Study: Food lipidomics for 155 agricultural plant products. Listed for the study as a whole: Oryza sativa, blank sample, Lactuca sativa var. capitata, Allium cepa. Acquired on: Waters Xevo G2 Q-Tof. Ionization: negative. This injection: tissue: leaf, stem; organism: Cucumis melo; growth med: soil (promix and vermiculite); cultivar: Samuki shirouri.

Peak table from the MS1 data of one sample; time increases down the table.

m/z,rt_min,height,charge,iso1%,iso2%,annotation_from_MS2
411.384,4.44,6.3e3,1,30,-,
804.578,4.46,4.0e3,1,54,12,
989.646,4.46,8.8e2,-,-,-,
716.526,4.48,2.5e3,-,-,-,
1001.540,4.48,1.2e3,1,101,-,
971.507,4.48,9.3e2,-,-,-,
951.515,4.49,3.4e5,1,74,38,
965.529,4.49,7.8e3,1,71,53,
1051.440,4.49,7.7e2,1,57,-,
951.858,4.51,1.2e3,-,-,-,
1096.387,4.51,9.2e2,-,-,-,
968.508,4.53,7.0e3,1,71,38,
1065.493,4.53,5.6e3,1,90,57,
941.482,4.53,2.1e3,1,70,84,
197.808,4.53,1.4e3,-,-,-,
195.814,4.53,9.6e2,-,-,-,
990.532,4.55,2.8e3,1,92,42,
989.541,4.55,1.9e3,-,-,-,
1013.537,4.55,1.0e3,-,-,-,
825.573,4.58,7.5e3,1,52,15,
815.548,4.58,1.8e3,-,-,-,
946.682,4.58,1.5e3,-,-,-,
817.553,4.58,1.0e3,1,81,36,
829.578,4.59,1.1e3,-,-,-,
1011.547,4.59,7.7e2,1,96,-,
843.583,4.61,8.6e2,-,-,-,
742.540,4.62,8.0e3,1,47,-,
1015.658,4.62,9.3e2,1,73,-,
830.593,4.66,1.3e4,1,47,13,PC 36:2; C44H84NO8P [M+HCOO]-
820.555,4.66,9.8e2,-,-,-,
847.583,4.67,1.1e3,-,-,-,
425.400,4.68,2.1e3,1,39,-,
581.531,4.69,1.4e3,-,-,-,
800.547,4.69,9.4e2,-,-,-,
582.531,4.70,8.9e2,-,-,-,
367.360,4.72,9.3e2,-,-,-,
774.598,4.74,2.7e3,1,51,-,
195.812,4.74,1.0e3,-,-,-,
1017.535,4.74,8.2e2,-,-,-,
951.514,4.76,8.4e4,1,73,48,
